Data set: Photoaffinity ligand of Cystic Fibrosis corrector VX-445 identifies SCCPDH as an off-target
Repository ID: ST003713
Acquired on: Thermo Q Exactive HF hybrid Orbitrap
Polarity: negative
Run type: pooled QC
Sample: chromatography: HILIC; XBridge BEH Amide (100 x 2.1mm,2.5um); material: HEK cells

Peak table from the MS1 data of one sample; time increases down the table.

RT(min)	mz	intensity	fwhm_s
2.28	275.037	2.6e4	7
2.28	117.018	1.1e5	9
2.28	220.026	4.0e4	12
2.28	132.012	2.9e4	16
2.29	573.391	1.6e5	24
2.29	73.029	4.9e4	8
2.29	116.034	7.7e4	4
2.29	88.009	2.6e4	16
2.29	136.862	2.5e4	3
2.29	231.029	1.2e5	8
2.29	106.040	1.2e5	1
2.29	116.043	2.5e4	12
2.30	137.035	3.0e4	8
2.30	274.040	2.9e4	7
2.31	203.053	2.7e4	11
2.32	230.033	9.3e4	7
2.32	220.065	2.9e4	7
2.32	178.018	4.1e4	16
2.33	124.121	5.6e4	5
2.33	167.127	2.5e4	5
2.34	171.046	2.9e4	5
2.34	540.331	2.5e4	20
2.35	179.014	5.3e4	16
2.35	136.862	3.2e4	6
2.36	259.061	2.9e4	6
2.38	203.056	2.8e4	3
2.40	160.841	5.1e4	17
2.40	162.838	4.6e4	9
2.40	106.040	5.4e4	1
2.40	161.024	3.6e4	2
2.41	173.045	6.8e4	7
2.41	201.042	8.2e4	1
2.41	246.045	4.1e4	1
2.41	247.042	3.6e4	1
2.42	159.027	1.4e5	2
2.42	133.031	9.3e4	2
2.42	158.031	7.0e4	2
2.42	237.005	7.0e4	2
2.42	177.038	5.1e4	2
2.42	171.946	4.8e4	2
2.42	179.033	3.8e4	2
2.42	204.034	3.4e4	1
2.42	232.935	3.0e4	3
2.42	176.041	2.9e4	1
2.42	259.044	2.5e4	1
2.42	275.056	6.7e4	2
2.42	274.060	4.5e4	1
2.42	236.008	3.3e4	2
2.43	231.048	3.2e4	2
2.43	145.050	8.9e4	8
2.43	233.044	1.1e5	3
2.44	114.024	2.5e5	2
2.44	232.048	5.8e4	2
2.44	786.531	5.4e4	7
2.44	190.049	2.5e4	2
2.44	283.030	3.1e4	2
2.44	381.019	3.0e4	3
2.45	99.926	5.7e4	3
2.45	288.986	2.8e4	2
2.46	160.029	9.6e4	4
2.46	375.091	5.5e4	2
2.46	469.029	3.9e4	1
2.46	218.988	3.4e4	29
2.46	135.026	2.0e5	14
2.46	116.023	4.0e4	3
2.47	155.951	8.9e4	3
2.47	239.003	6.3e4	2
2.47	761.518	5.8e4	3
2.47	358.995	5.7e4	1
2.47	144.958	4.8e4	3
2.47	299.055	4.0e4	2
2.47	232.975	2.0e5	14
2.47	192.997	1.1e5	5
2.48	447.184	9.4e4	4
2.48	188.049	1.2e5	4
2.48	325.008	7.0e4	3
2.49	89.232	1.4e5	6
2.49	234.975	9.3e4	7
2.49	437.022	5.9e4	6
2.49	231.967	1.6e5	6
2.49	448.180	1.4e5	6
2.49	405.016	7.8e4	1
2.50	134.030	5.5e4	12
2.50	305.023	4.8e4	5
2.50	236.971	4.7e4	3
2.50	88.817	1.6e5	7
2.50	189.048	6.9e4	7
2.50	187.088	8.0e4	5
2.50	485.338	7.5e4	5
2.51	760.514	1.2e5	9
2.51	188.949	7.8e4	11
2.51	337.029	4.8e4	5
2.52	323.007	1.0e5	7
2.52	218.460	5.6e4	6
2.52	244.968	5.6e4	5
2.52	239.003	3.9e4	2
2.53	788.546	9.4e4	11
2.53	226.994	5.4e4	8
2.54	291.007	9.4e4	25
2.54	391.001	5.1e4	23
2.54	221.012	1.6e5	12
2.54	886.554	7.9e4	8
2.54	174.059	7.5e4	6
2.54	371.014	4.6e4	4
2.54	259.001	8.1e4	3
2.54	317.006	5.0e4	5
2.54	417.000	3.6e4	4
2.55	187.036	9.8e4	2
2.55	387.026	5.7e4	5
2.55	288.986	4.2e4	2
2.55	885.551	1.2e5	10
2.55	319.002	7.3e4	3
2.55	233.044	6.3e4	4
2.55	423.007	4.7e4	9
2.56	229.952	9.4e4	14
2.56	223.019	3.0e4	8
2.56	187.048	2.1e5	4
2.56	373.010	6.7e4	27
2.56	142.992	3.1e4	10
2.56	421.012	3.0e4	7
2.57	155.951	8.4e4	12
2.57	355.020	7.3e4	28
2.57	483.008	4.2e4	5
2.57	103.003	1.0e5	9
2.57	100.933	6.1e4	6
2.57	351.008	5.6e4	11
2.57	325.007	4.0e4	7
2.57	389.005	3.8e4	8
2.57	381.019	3.2e4	17
2.57	264.991	2.8e4	3
2.57	447.027	3.6e4	4
2.57	187.089	3.1e4	3
2.57	266.084	2.7e4	3
2.58	252.087	7.1e4	6
2.58	358.995	5.5e4	1
2.58	415.021	4.7e4	6
2.58	175.060	3.2e4	7
2.58	537.017	3.2e4	6
2.58	220.984	3.1e4	7
2.58	168.066	2.1e5	11
2.58	887.567	7.5e4	11
2.58	451.002	4.6e4	4
2.58	200.998	3.9e4	5
2.58	298.996	3.6e4	2
2.58	230.988	2.5e4	3
2.59	94.995	5.3e4	8
2.59	196.072	4.5e4	9
2.59	499.004	3.7e4	3
2.59	451.038	3.5e4	12
2.59	190.993	3.1e4	24
2.59	335.013	3.8e4	2
2.59	370.995	2.8e4	9
2.59	467.033	2.4e4	2
2.60	399.009	4.4e4	2
2.60	413.005	3.7e4	6
2.60	236.971	3.7e4	6
2.60	332.998	3.1e4	5
2.60	244.971	2.7e4	2
2.60	191.013	2.5e4	6
2.60	597.018	2.5e4	17
2.60	353.024	2.4e4	2
2.60	469.029	3.8e4	19
2.60	369.035	3.3e4	6
2.60	569.024	2.9e4	17
2.61	341.004	6.8e4	31
2.61	405.016	6.4e4	18
2.61	187.036	6.2e4	3
2.61	401.005	6.0e4	3
2.61	150.055	5.8e4	6
2.61	305.023	4.4e4	7
2.61	353.004	3.7e4	5
2.61	138.019	2.9e4	6
2.61	130.992	6.1e4	33
2.61	445.031	2.6e4	2
2.61	862.555	5.9e4	13
2.61	320.998	3.9e4	22
2.61	235.000	2.9e4	7
2.61	206.988	2.7e4	6
2.61	379.002	2.7e4	2
2.61	453.018	2.5e4	2
2.62	473.004	3.8e4	16
2.62	247.000	3.3e4	10
2.62	173.962	3.0e4	5
2.62	212.997	2.7e4	3
2.62	565.012	2.6e4	9
2.62	187.048	1.3e5	1
2.62	78.919	9.5e4	12
2.62	477.017	3.7e4	5
2.62	419.033	3.4e4	3
2.62	531.010	3.2e4	4
2.62	305.003	3.1e4	4
2.62	232.935	2.5e4	7
2.63	188.997	4.8e4	19
2.63	205.009	3.5e4	5
2.63	363.028	2.5e4	6
2.63	491.016	2.5e4	2
2.64	244.971	2.9e4	12
2.64	889.581	3.4e4	13
2.64	204.989	3.3e4	7
2.64	250.739	2.6e4	9
